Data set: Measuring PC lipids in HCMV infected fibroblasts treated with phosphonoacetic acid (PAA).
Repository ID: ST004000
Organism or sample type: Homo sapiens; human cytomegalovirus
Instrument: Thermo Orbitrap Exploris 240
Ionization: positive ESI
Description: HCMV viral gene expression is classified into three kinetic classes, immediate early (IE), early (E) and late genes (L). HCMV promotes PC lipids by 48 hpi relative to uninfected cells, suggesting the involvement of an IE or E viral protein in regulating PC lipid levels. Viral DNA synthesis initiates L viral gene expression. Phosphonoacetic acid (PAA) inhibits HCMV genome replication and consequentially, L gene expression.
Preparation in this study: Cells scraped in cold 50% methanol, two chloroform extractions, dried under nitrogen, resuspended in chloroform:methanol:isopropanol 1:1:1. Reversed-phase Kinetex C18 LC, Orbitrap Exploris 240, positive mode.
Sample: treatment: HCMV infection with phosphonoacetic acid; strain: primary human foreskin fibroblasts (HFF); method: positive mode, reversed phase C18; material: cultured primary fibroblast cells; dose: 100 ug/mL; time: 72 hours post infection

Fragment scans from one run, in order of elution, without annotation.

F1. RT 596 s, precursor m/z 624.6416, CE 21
mz | rel. int. %
---: | ---:
80.9479 | 6
86.0105 | 7
88.1120 | 100
135.1607 | 7
183.7852 | 8
205.0672 | 7
221.0838 | 7
225.0439 | 8
295.1034 | 9
295.2763 | 7
299.3061 | 8
369.1246 | 7
408.1313 | 6
432.0522 | 7
513.2571 | 12
537.5374 | 11
565.5658 | 24
568.1567 | 7
624.6340 | 67

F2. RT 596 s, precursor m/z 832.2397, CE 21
mz | rel. int. %
---: | ---:
158.9642 | 6
170.1540 | 7
184.0733 | 39
221.0857 | 12
239.0953 | 9
281.0518 | 9
285.0090 | 7
299.0620 | 16
303.9979 | 6
355.0696 | 51
359.0276 | 10
415.0359 | 14
435.4087 | 5
578.4978 | 6
639.6934 | 5
832.2393 | 100

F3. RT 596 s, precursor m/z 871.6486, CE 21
mz | rel. int. %
---: | ---:
139.9911 | 10
146.0341 | 10
184.0733 | 100
199.7852 | 10
209.2012 | 78
235.7727 | 10
394.9182 | 11
402.8796 | 11
446.6698 | 12
476.7179 | 10
619.3735 | 10

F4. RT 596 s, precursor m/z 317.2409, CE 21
mz | rel. int. %
---: | ---:
65.0805 | 14
101.8964 | 15
102.1277 | 100
125.0649 | 14
137.9116 | 14

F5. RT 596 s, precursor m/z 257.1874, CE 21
mz | rel. int. %
---: | ---:
103.9063 | 1
143.8912 | 1
195.0128 | 4
257.1876 | 100

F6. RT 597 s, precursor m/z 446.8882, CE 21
mz | rel. int. %
---: | ---:
50.9181 | 34
149.0233 | 62
174.9378 | 100
343.0166 | 48

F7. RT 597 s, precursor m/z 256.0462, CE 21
mz | rel. int. %
---: | ---:
125.1073 | 8
194.0092 | 54
256.0460 | 100

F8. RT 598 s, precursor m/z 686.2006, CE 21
mz | rel. int. %
---: | ---:
171.0151 | 8
182.8353 | 7
203.0856 | 41
302.2100 | 8
341.0169 | 14
355.0705 | 10
356.0710 | 8
357.0690 | 11
359.0285 | 15
360.0309 | 8
361.0255 | 10
429.0899 | 12
431.0863 | 31
470.4454 | 7
510.6711 | 7
643.5840 | 9
686.2010 | 100

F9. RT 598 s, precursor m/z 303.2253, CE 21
mz | rel. int. %
---: | ---:
55.1852 | 10
70.4719 | 10
79.1247 | 12
85.6606 | 12
88.1122 | 17
100.1833 | 9
102.1277 | 100
104.6104 | 11

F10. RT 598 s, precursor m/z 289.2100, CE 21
mz | rel. int. %
---: | ---:
88.1120 | 100
158.9641 | 26

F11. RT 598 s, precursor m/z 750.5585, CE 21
mz | rel. int. %
---: | ---:
88.1120 | 100
663.4539 | 2
750.5583 | 59

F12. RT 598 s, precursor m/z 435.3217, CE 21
mz | rel. int. %
---: | ---:
50.0300 | 22
79.9035 | 24
166.9882 | 21
347.0838 | 24
351.2466 | 25
435.3252 | 100

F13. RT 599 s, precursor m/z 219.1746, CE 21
mz | rel. int. %
---: | ---:
98.0222 | 2
177.0902 | 3
219.1743 | 100

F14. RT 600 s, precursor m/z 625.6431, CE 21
mz | rel. int. %
---: | ---:
88.1120 | 100
119.9628 | 16
131.9595 | 17
153.0031 | 20
158.9641 | 22
239.0941 | 18
383.9250 | 17
436.9120 | 20
513.2565 | 40
538.5402 | 20
566.5712 | 26
569.3200 | 26
625.6375 | 67

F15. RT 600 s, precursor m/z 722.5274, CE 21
mz | rel. int. %
---: | ---:
93.0316 | 2
105.9221 | 2
142.0379 | 2
311.2579 | 4
423.3832 | 5
451.4134 | 3
495.2638 | 11
551.3281 | 25
566.6506 | 2
594.2437 | 2
607.3909 | 32
608.3952 | 2
663.4529 | 33
687.6281 | 9
722.5264 | 100

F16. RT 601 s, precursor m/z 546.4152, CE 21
mz | rel. int. %
---: | ---:
65.9807 | 41
125.9599 | 44
156.1383 | 100
225.1886 | 40
262.7091 | 37
338.8071 | 36
358.0348 | 35
414.0064 | 36

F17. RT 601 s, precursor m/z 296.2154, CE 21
mz | rel. int. %
---: | ---:
125.1072 | 19
207.1855 | 40
296.2154 | 100

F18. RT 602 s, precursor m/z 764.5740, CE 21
mz | rel. int. %
---: | ---:
102.1277 | 100
764.5739 | 38

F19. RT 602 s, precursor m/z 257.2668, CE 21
mz | rel. int. %
---: | ---:
60.9389 | 1
112.0958 | 1
125.8482 | 1
183.8604 | 1
187.0685 | 1
195.0128 | 2
196.0047 | 1
257.2668 | 100

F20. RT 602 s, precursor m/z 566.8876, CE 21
mz | rel. int. %
---: | ---:
66.0420 | 33
103.9527 | 28
121.9098 | 36
133.8828 | 36
145.8817 | 34
158.9640 | 100
162.8388 | 29
195.8171 | 33
209.9666 | 35
281.2946 | 41
282.2792 | 69
283.2829 | 66
299.3053 | 72
300.3100 | 68
309.3278 | 43
310.3102 | 57
310.3310 | 68
311.3148 | 93
327.3370 | 71
328.3405 | 78
405.3376 | 34
425.9721 | 30
430.9149 | 63
473.2527 | 34

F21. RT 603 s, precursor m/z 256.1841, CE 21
mz | rel. int. %
---: | ---:
88.0756 | 1
194.0092 | 6
256.1841 | 100

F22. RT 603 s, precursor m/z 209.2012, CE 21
mz | rel. int. %
---: | ---:
127.1229 | 1
149.0232 | 4
167.0339 | 1
209.2010 | 100

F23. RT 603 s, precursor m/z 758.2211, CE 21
mz | rel. int. %
---: | ---:
136.8741 | 3
149.0449 | 9
184.0733 | 22
221.0839 | 6
225.0430 | 5
239.0949 | 5
281.0513 | 12
299.0613 | 30
341.0183 | 5
355.0696 | 12
359.0280 | 11
415.0358 | 12
429.0876 | 11
498.3880 | 3
503.1075 | 8
632.7524 | 3
633.7399 | 2
758.2211 | 100

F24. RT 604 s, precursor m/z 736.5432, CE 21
mz | rel. int. %
---: | ---:
176.1903 | 2
187.1238 | 3
202.0897 | 4
223.8845 | 2
315.0802 | 2
329.9452 | 2
375.9925 | 2
495.2653 | 2
551.3278 | 9
607.3883 | 9
621.0894 | 2
642.7135 | 3
663.4526 | 12
736.5420 | 100

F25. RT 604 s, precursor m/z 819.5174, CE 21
mz | rel. int. %
---: | ---:
121.0940 | 57
156.1751 | 83
320.1882 | 61
488.9089 | 65
634.5878 | 100
713.3803 | 73

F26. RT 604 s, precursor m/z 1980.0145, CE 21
mz | rel. int. %
---: | ---:
166.8154 | 23
203.0849 | 100
211.0879 | 24
236.9883 | 24
272.5558 | 21
374.3304 | 21
398.1135 | 26
463.2039 | 21
512.6999 | 23
557.9083 | 23
560.5366 | 21
586.8935 | 21
915.3636 | 25
973.8260 | 24
1157.1604 | 26
1970.7012 | 29

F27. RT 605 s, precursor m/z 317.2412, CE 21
mz | rel. int. %
---: | ---:
51.9968 | 9
102.1276 | 100
157.9470 | 8

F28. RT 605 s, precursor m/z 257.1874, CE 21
mz | rel. int. %
---: | ---:
88.0758 | 2
88.1052 | 1
144.9376 | 1
164.9840 | 1
168.0782 | 1
171.2113 | 1
194.0089 | 2
195.0128 | 3
196.0055 | 2
202.0896 | 2
257.1875 | 100

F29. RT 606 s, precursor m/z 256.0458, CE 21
mz | rel. int. %
---: | ---:
125.1072 | 8
194.0092 | 67
256.0459 | 100

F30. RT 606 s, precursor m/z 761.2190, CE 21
mz | rel. int. %
---: | ---:
80.9480 | 3
158.9637 | 3
171.1708 | 2
173.8152 | 2
184.0733 | 100
185.0767 | 5
212.0883 | 2
232.8455 | 2
232.9778 | 2
244.1880 | 2
283.1646 | 3
295.7737 | 2
352.8989 | 4
382.2591 | 2
385.8238 | 3
720.8827 | 3
761.2205 | 24

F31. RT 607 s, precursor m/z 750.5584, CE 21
mz | rel. int. %
---: | ---:
88.1120 | 100
750.5582 | 62

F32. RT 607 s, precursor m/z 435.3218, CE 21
mz | rel. int. %
---: | ---:
221.1385 | 36
239.9214 | 44
351.8047 | 34
372.2659 | 36
435.3260 | 100

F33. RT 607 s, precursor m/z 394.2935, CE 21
mz | rel. int. %
---: | ---:
69.0869 | 79
94.0938 | 75
151.0276 | 90
209.1175 | 77
386.1555 | 95
394.2966 | 100

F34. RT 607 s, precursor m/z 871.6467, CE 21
mz | rel. int. %
---: | ---:
154.9525 | 9
184.0735 | 53
191.0994 | 9
209.2011 | 100
361.1547 | 10
373.7062 | 9
687.6311 | 12
752.2162 | 13

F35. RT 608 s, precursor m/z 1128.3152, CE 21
mz | rel. int. %
---: | ---:
149.0448 | 28
167.0556 | 7
221.0843 | 52
222.0841 | 11
225.0430 | 29
239.0949 | 25
281.0510 | 28
282.0519 | 8
285.0104 | 14
295.1028 | 12
299.0617 | 48
300.0613 | 12
341.0180 | 23
342.0175 | 12
344.9766 | 7
355.0698 | 100
356.0705 | 43
359.0283 | 39
360.0291 | 12
400.9836 | 5
415.0362 | 16
416.0372 | 9
429.0887 | 49
430.0899 | 25
503.1064 | 9
504.1070 | 6
1112.2866 | 11
1128.3118 | 8

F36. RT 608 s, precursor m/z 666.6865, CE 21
mz | rel. int. %
---: | ---:
91.9780 | 5
102.1277 | 100
110.0064 | 5
137.9639 | 5
271.0449 | 5
425.7856 | 5
427.3061 | 5
565.5666 | 18
610.4020 | 5
666.6874 | 23

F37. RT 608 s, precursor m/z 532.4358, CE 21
mz | rel. int. %
---: | ---:
66.9070 | 29
131.8220 | 28
142.1227 | 100
209.7778 | 26
212.9927 | 30
265.7156 | 38

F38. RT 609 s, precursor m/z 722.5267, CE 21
mz | rel. int. %
---: | ---:
125.0545 | 2
322.1243 | 2
370.4048 | 2
416.4828 | 2
495.2641 | 11
551.3284 | 22
607.3911 | 29
663.4533 | 33
664.4586 | 2
722.5262 | 100

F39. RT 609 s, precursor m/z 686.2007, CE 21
mz | rel. int. %
---: | ---:
132.1151 | 7
134.9373 | 7
266.2830 | 7
355.0712 | 8
357.0669 | 8
359.0284 | 8
361.0263 | 7
431.0859 | 28
464.6595 | 9
686.2016 | 100

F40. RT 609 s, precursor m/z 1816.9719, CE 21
mz | rel. int. %
---: | ---:
155.3543 | 86
192.2749 | 74
213.6318 | 76
263.1366 | 99
276.6809 | 77
282.4256 | 88
311.6853 | 73
328.2792 | 72
407.0896 | 100
503.7719 | 75
590.0995 | 74
616.9176 | 74
625.0777 | 87
1149.8231 | 92
1713.2787 | 95
1762.7076 | 87

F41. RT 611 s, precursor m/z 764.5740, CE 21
mz | rel. int. %
---: | ---:
102.1277 | 100
764.5742 | 39

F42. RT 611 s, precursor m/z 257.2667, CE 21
mz | rel. int. %
---: | ---:
50.0260 | 1
58.9636 | 1
195.0122 | 3
257.2668 | 100

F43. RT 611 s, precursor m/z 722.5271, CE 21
mz | rel. int. %
---: | ---:
83.8697 | 51
102.1278 | 60
107.0646 | 45
112.9753 | 44
143.9749 | 51
144.0315 | 60
151.1270 | 45
169.8571 | 45
180.8269 | 46
188.0218 | 51
310.3214 | 45
332.3558 | 43
395.3566 | 47
607.5245 | 42
609.3987 | 82
665.4568 | 100

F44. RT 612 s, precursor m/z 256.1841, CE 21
mz | rel. int. %
---: | ---:
194.0092 | 6
256.1841 | 100

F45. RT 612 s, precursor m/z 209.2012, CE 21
mz | rel. int. %
---: | ---:
149.0233 | 4
167.0339 | 1
209.2011 | 100

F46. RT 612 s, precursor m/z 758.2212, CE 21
mz | rel. int. %
---: | ---:
149.0449 | 8
184.0734 | 19
213.8780 | 3
221.0845 | 6
225.0429 | 4
239.0949 | 8
281.0513 | 17
299.0615 | 27
341.0176 | 6
344.9767 | 3
355.0701 | 11
359.0288 | 14
415.0366 | 13
429.0884 | 14
438.6943 | 3
503.1070 | 10
659.8349 | 3
758.2208 | 100

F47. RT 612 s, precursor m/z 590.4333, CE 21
mz | rel. int. %
---: | ---:
102.1276 | 100
106.0348 | 18
156.9931 | 16
345.7679 | 19
477.0119 | 22
590.4297 | 35

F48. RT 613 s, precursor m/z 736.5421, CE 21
mz | rel. int. %
---: | ---:
101.8608 | 2
437.4015 | 2
495.2673 | 4
551.3287 | 7
602.5496 | 2
607.3883 | 12
663.4527 | 13
736.5429 | 100

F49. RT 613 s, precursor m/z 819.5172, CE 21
mz | rel. int. %
---: | ---:
105.9097 | 75
156.1753 | 100
178.9357 | 67
217.0687 | 71
518.4891 | 88
525.2055 | 88
779.8269 | 83
783.9758 | 77

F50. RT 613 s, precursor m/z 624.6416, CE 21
mz | rel. int. %
---: | ---:
87.1211 | 8
88.1121 | 100
131.0059 | 9
197.7783 | 9
203.0854 | 39
207.7940 | 8
221.0844 | 15
239.0945 | 16
243.0145 | 7
295.1024 | 12
387.7613 | 8
513.2576 | 11
537.5364 | 12
565.5662 | 28
569.3195 | 10
624.6351 | 65

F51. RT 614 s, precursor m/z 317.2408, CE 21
mz | rel. int. %
---: | ---:
59.0734 | 10
61.0198 | 9
102.1276 | 100
299.1618 | 12
